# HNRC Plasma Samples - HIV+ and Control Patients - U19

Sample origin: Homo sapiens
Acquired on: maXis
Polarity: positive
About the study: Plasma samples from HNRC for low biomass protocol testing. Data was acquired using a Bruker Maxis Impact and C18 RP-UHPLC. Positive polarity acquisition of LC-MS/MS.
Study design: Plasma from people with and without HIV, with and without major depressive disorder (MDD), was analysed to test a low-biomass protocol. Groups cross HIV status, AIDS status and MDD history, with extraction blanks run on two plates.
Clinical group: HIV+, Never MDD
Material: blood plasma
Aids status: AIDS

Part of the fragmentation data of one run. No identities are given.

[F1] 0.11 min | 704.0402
Product m/z | RA
---: | ---:
644.0099 | 100
645.0103 | 10
602.0240 | 9
685.9760 | 8
582.0146 | 5
622.0356 | 4

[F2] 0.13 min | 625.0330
Product m/z | RA
---: | ---:
622.0289 | 100
623.0319 | 19
540.0065 | 12
477.9891 | 4
558.0167 | 4
393.9724 | 3
475.9937 | 3
455.9876 | 2
415.9742 | 2
541.0096 | 2

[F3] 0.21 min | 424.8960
Product m/z | RA
---: | ---:
381.0243 | 100
134.0176 | 42
199.9891 | 34
114.8931 | 28
112.8953 | 27
96.9226 | 24
191.0412 | 20
255.0317 | 18
323.0211 | 17
191.0760 | 16

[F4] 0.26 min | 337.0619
Product m/z | RA
---: | ---:
337.0609 | 100
279.0565 | 80
204.0244 | 75
132.0028 | 56
146.0189 | 47
203.0767 | 37
178.0092 | 27
233.0520 | 23
175.0457 | 23
221.0187 | 18

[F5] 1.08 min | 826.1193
Product m/z | RA
---: | ---:
622.0286 | 100
188.0701 | 37
205.0978 | 17
623.0320 | 16
189.0751 | 4
624.0303 | 2
206.1012 | 2
249.0601 | 2
146.0608 | 1
621.9142 | 1

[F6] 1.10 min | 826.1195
Product m/z | RA
---: | ---:
622.0291 | 100
188.0704 | 41
623.0302 | 17
205.0967 | 16
189.0743 | 6
624.0294 | 3
206.1008 | 3
146.0593 | 2
540.0031 | 2

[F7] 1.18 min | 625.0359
Product m/z | RA
---: | ---:
622.0292 | 100
623.0321 | 19
540.0066 | 12
477.9900 | 5
558.0187 | 4
393.9720 | 3
475.9934 | 3
455.9879 | 2
541.0093 | 2
415.9720 | 2

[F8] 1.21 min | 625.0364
Product m/z | RA
---: | ---:
622.0286 | 100
623.0317 | 19
540.0060 | 12
477.9887 | 4
558.0170 | 4
393.9714 | 3
475.9948 | 3
455.9872 | 2
541.0105 | 2
413.9778 | 2

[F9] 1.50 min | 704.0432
Product m/z | RA
---: | ---:
644.0123 | 100
645.0154 | 13
622.0280 | 12
602.0184 | 12
84.0825 | 4
84.9600 | 4
603.0170 | 4

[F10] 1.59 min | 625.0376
Product m/z | RA
---: | ---:
622.0288 | 100
623.0315 | 19
540.0059 | 12
477.9897 | 5
558.0168 | 4
393.9722 | 3
475.9941 | 3
455.9868 | 2
415.9720 | 2
413.9771 | 2

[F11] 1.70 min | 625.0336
Product m/z | RA
---: | ---:
622.0288 | 100
623.0323 | 20
540.0060 | 12
477.9897 | 4
558.0172 | 4
475.9936 | 3
393.9706 | 3
455.9874 | 2
413.9765 | 2
541.0088 | 2

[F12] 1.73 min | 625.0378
Product m/z | RA
---: | ---:
622.0288 | 100
623.0321 | 19
540.0062 | 13
477.9893 | 5
558.0162 | 4
393.9712 | 3
475.9938 | 3
455.9862 | 2
541.0091 | 2
413.9767 | 2

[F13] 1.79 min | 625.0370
Product m/z | RA
---: | ---:
622.0289 | 100
623.0318 | 19
540.0059 | 13
477.9895 | 5
558.0168 | 4
393.9711 | 3
475.9945 | 3
455.9876 | 2
541.0084 | 2
415.9727 | 2

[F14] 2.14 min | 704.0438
Product m/z | RA
---: | ---:
644.0089 | 100
602.0165 | 14
645.0208 | 10
646.0128 | 4

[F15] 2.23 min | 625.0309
Product m/z | RA
---: | ---:
622.0288 | 100
623.0323 | 19
540.0059 | 12
477.9896 | 4
558.0172 | 4
393.9710 | 3
475.9939 | 2
455.9873 | 2
413.9771 | 2
415.9732 | 2

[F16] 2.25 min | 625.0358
Product m/z | RA
---: | ---:
622.0283 | 100
623.0314 | 19
540.0057 | 12
477.9893 | 5
558.0159 | 4
475.9934 | 3
393.9712 | 3
455.9870 | 2
413.9771 | 2
541.0090 | 2

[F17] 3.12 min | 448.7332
Product m/z | RA
---: | ---:
225.0987 | 100
296.1362 | 81
86.0971 | 29
409.2197 | 19
197.1035 | 18
133.0605 | 17
297.1361 | 13
84.0454 | 12
278.1257 | 12
426.2486 | 10

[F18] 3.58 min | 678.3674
Product m/z | RA
---: | ---:
173.1287 | 100
642.3563 | 47
201.1235 | 46
258.1457 | 18
240.1348 | 16
175.1200 | 14
128.1092 | 12
327.1684 | 12
643.3593 | 11
622.0328 | 11

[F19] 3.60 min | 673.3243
Product m/z | RA
---: | ---:
261.0907 | 100
233.0952 | 91
86.0969 | 47
659.3204 | 31
557.7534 | 31
557.2543 | 29
104.0525 | 27
233.1503 | 24
455.1879 | 24
660.3205 | 17

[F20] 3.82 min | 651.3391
Product m/z | RA
---: | ---:
554.2975 | 100
182.0822 | 62
554.8002 | 57
136.0750 | 43
239.1032 | 36
165.0547 | 22
540.3020 | 19
540.8027 | 18
555.3011 | 18
193.0966 | 13

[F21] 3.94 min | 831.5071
Product m/z | RA
---: | ---:
831.5040 | 100
470.3336 | 39
362.1820 | 19
572.3230 | 16
249.0972 | 14
211.1411 | 13
363.1876 | 11
459.2366 | 11
260.2009 | 10
183.1507 | 9

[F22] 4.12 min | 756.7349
Product m/z | RA
---: | ---:
434.2039 | 100
173.1278 | 35
201.1225 | 28
269.1237 | 19
229.1208 | 13
417.1809 | 11
155.0805 | 10
270.1065 | 10
389.1819 | 9
280.1296 | 8

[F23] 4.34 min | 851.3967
Product m/z | RA
---: | ---:
344.1824 | 100
187.1438 | 62
585.2622 | 60
215.1386 | 51
585.7686 | 46
471.1842 | 44
457.2632 | 37
104.0520 | 27
682.2816 | 24
472.1808 | 20

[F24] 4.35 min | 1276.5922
Product m/z | RA
---: | ---:
344.1824 | 100
1048.4600 | 52
1169.5217 | 48
471.1857 | 43
215.1389 | 42
1276.5863 | 33
1170.5243 | 30
1047.9615 | 28
1048.9636 | 23
457.2681 | 20

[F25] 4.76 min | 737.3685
Product m/z | RA
---: | ---:
86.0966 | 100
245.1857 | 87
261.0896 | 80
485.2356 | 56
427.1586 | 49
104.0526 | 45
215.1394 | 41
132.1025 | 40
540.2419 | 37
485.7337 | 37

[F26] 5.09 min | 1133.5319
Product m/z | RA
---: | ---:
1008.9728 | 100
1009.4735 | 90
1133.5317 | 65
1009.9749 | 60
302.1504 | 44
221.1290 | 33
536.2504 | 28
1010.4754 | 27
421.2242 | 21
155.0808 | 19

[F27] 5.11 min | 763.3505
Product m/z | RA
---: | ---:
221.1273 | 100
120.0820 | 56
155.0822 | 31
708.3170 | 30
680.3111 | 22
262.1472 | 16
175.1193 | 16
302.1485 | 15
492.2422 | 14
249.1251 | 13

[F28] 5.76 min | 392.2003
Product m/z | RA
---: | ---:
156.0114 | 100
120.0815 | 17
108.0428 | 12
241.1018 | 11
202.1584 | 9
92.0485 | 7
157.0155 | 7
127.1250 | 5
164.1065 | 5
158.0083 | 4

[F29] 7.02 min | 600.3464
Product m/z | RA
---: | ---:
339.2891 | 100
340.2931 | 26
155.0100 | 15
516.3093 | 3
98.9826 | 3
135.1161 | 3
188.0922 | 3
341.2954 | 3
173.0223 | 3
247.2410 | 2

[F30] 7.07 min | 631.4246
Product m/z | RA
---: | ---:
335.1894 | 100
353.2000 | 75
317.1789 | 43
336.1931 | 20
354.2030 | 15
318.1833 | 9
595.4056 | 4
371.2117 | 4
337.1930 | 3
355.2073 | 3

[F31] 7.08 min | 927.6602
Product m/z | RA
---: | ---:
335.1901 | 100
353.1996 | 94
595.4041 | 55
317.1793 | 29
613.4137 | 26
631.4255 | 26
596.4067 | 21
336.1937 | 20
354.2034 | 17
632.4303 | 13

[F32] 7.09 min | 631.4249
Product m/z | RA
---: | ---:
335.1897 | 100
353.2008 | 73
317.1782 | 49
336.1927 | 18
354.2018 | 18
318.1820 | 8
337.1908 | 3
371.2125 | 3
595.4091 | 2
335.1200 | 2

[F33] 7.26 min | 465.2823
Product m/z | RA
---: | ---:
292.3027 | 100
465.2810 | 62
310.3123 | 26
293.3025 | 22
109.1016 | 11
98.9861 | 9
390.2795 | 9
311.3179 | 8
173.0209 | 7
319.1931 | 6

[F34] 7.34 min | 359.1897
Product m/z | RA
---: | ---:
341.1789 | 100
359.1894 | 50
342.1832 | 12
227.0621 | 10
343.2072 | 8
209.0465 | 7
207.0337 | 6
110.9764 | 6
146.9986 | 5
191.0370 | 5

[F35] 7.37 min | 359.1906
Product m/z | RA
---: | ---:
341.1782 | 100
359.1906 | 49
342.1812 | 27
105.0016 | 8
207.0332 | 8
173.0968 | 7
205.0423 | 6
189.0434 | 6
227.0584 | 6
300.1599 | 6

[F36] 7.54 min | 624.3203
Product m/z | RA
---: | ---:
622.0291 | 100
540.0059 | 13
477.9898 | 5
558.0174 | 4
393.9709 | 3
455.9882 | 3
475.9931 | 3
331.9542 | 2
413.9773 | 2
415.9733 | 2

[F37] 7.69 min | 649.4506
Product m/z | RA
---: | ---:
649.4511 | 100
179.1238 | 5
335.2011 | 3
469.3711 | 3
592.4203 | 2

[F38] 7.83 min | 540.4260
Product m/z | RA
---: | ---:
340.3213 | 100
283.2644 | 34
341.3240 | 18
123.1179 | 13
540.4333 | 11
102.0903 | 8
276.1197 | 5

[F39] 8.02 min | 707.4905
Product m/z | RA
---: | ---:
707.4915 | 100
644.0087 | 2
80.9468 | 1

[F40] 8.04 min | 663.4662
Product m/z | RA
---: | ---:
663.4664 | 100
663.2950 | 1

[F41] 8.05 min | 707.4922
Product m/z | RA
---: | ---:
707.4931 | 100

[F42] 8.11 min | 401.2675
Product m/z | RA
---: | ---:
399.3076 | 100
341.1772 | 22
342.1826 | 6
399.2127 | 4
311.2956 | 4
401.2668 | 3
359.1910 | 3
107.0847 | 2
149.1310 | 2
161.0641 | 2

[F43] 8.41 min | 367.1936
Product m/z | RA
---: | ---:
367.1948 | 100
331.2147 | 10
209.0500 | 6
365.1979 | 5
171.0330 | 5
169.0152 | 5
105.0028 | 5
98.9746 | 4
267.0937 | 4
249.0815 | 4

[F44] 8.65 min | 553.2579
Product m/z | RA
---: | ---:
553.2587 | 100
550.6321 | 22
551.6304 | 16
419.1862 | 7
449.2441 | 6
495.3330 | 5
119.0859 | 5
167.0666 | 5

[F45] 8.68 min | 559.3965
Product m/z | RA
---: | ---:
559.3980 | 100
361.2309 | 23
557.3774 | 13
557.4557 | 9
421.2285 | 7
543.3963 | 7
362.2380 | 6
422.2379 | 5
521.3215 | 5
197.1939 | 4

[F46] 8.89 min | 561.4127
Product m/z | RA
---: | ---:
561.4125 | 100
559.3956 | 6
559.1288 | 5
281.1716 | 5
337.2320 | 4
339.2510 | 2
544.4036 | 2
543.4013 | 2
95.0870 | 1
301.2127 | 1

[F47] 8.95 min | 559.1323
Product m/z | RA
---: | ---:
559.1305 | 100
281.1718 | 13
557.3873 | 10
357.0739 | 9
301.0549 | 6
339.2527 | 4
268.9948 | 4
225.0554 | 4
335.2190 | 4
223.0633 | 3

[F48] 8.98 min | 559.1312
Product m/z | RA
---: | ---:
339.2506 | 100
559.1325 | 76
557.3802 | 37
281.1703 | 16
247.1661 | 14
357.0682 | 10
337.2352 | 9
557.4591 | 9
358.0693 | 8
285.0126 | 8

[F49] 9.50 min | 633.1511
Product m/z | RA
---: | ---:
633.1498 | 100
357.0690 | 10
355.0693 | 5
356.0701 | 5
223.0629 | 4
225.0580 | 4
301.0624 | 3
358.0684 | 3
361.0268 | 3
224.0654 | 3

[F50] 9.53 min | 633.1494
Product m/z | RA
---: | ---:
633.1474 | 100
355.0695 | 12
357.0661 | 11
300.0620 | 6
356.0694 | 6
225.0427 | 4
223.0630 | 4
283.0457 | 3
299.0640 | 3
301.0612 | 3

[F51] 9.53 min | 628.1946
Product m/z | RA
---: | ---:
355.0703 | 100
223.0629 | 63
299.0609 | 38
356.0685 | 34
285.0103 | 30
359.0282 | 21
371.1030 | 19
225.0448 | 17
357.0671 | 15
429.0897 | 14

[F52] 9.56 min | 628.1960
Product m/z | RA
---: | ---:
355.0681 | 100
223.0653 | 53
299.0640 | 50
357.0688 | 46
285.0115 | 45
356.0691 | 43
371.1054 | 23
225.0435 | 19
281.0540 | 19
266.9974 | 14

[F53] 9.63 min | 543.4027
Product m/z | RA
---: | ---:
543.4020 | 100
263.1609 | 15
261.1465 | 14

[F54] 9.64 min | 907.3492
Product m/z | RA
---: | ---:
907.3516 | 100
739.3943 | 7
904.3896 | 6
786.2939 | 6
785.3097 | 5
545.4250 | 5

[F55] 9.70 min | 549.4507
Product m/z | RA
---: | ---:
547.4316 | 100
546.4234 | 76
95.0859 | 51
547.4837 | 51
184.8878 | 50
499.4568 | 47
495.4141 | 46
213.1642 | 43
149.1304 | 43
119.0856 | 40

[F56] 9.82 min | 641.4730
Product m/z | RA
---: | ---:
361.2326 | 100
641.4729 | 50
362.2374 | 20
639.4597 | 7
359.2192 | 7
325.2108 | 6
343.2219 | 3
363.2484 | 3
326.2155 | 3

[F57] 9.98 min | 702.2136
Product m/z | RA
---: | ---:
355.0699 | 100
223.0641 | 42
299.0620 | 41
359.0292 | 38
356.0716 | 36
429.0887 | 30
357.0683 | 28
371.0997 | 26
285.0093 | 18
225.0444 | 17

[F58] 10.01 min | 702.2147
Product m/z | RA
---: | ---:
355.0709 | 100
299.0616 | 60
223.0646 | 49
359.0287 | 39
356.0696 | 34
429.0891 | 31
371.1010 | 24
281.0502 | 24
285.0103 | 22
360.0289 | 22

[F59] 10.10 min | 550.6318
Product m/z | RA
---: | ---:
550.6260 | 100
184.8907 | 5
497.4308 | 4
193.1242 | 3
95.0845 | 3
494.0006 | 3

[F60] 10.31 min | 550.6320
Product m/z | RA
---: | ---:
550.6290 | 100
284.8117 | 6
184.8869 | 5
95.0872 | 5
298.3455 | 4
548.6066 | 4
145.1020 | 4
233.1887 | 4
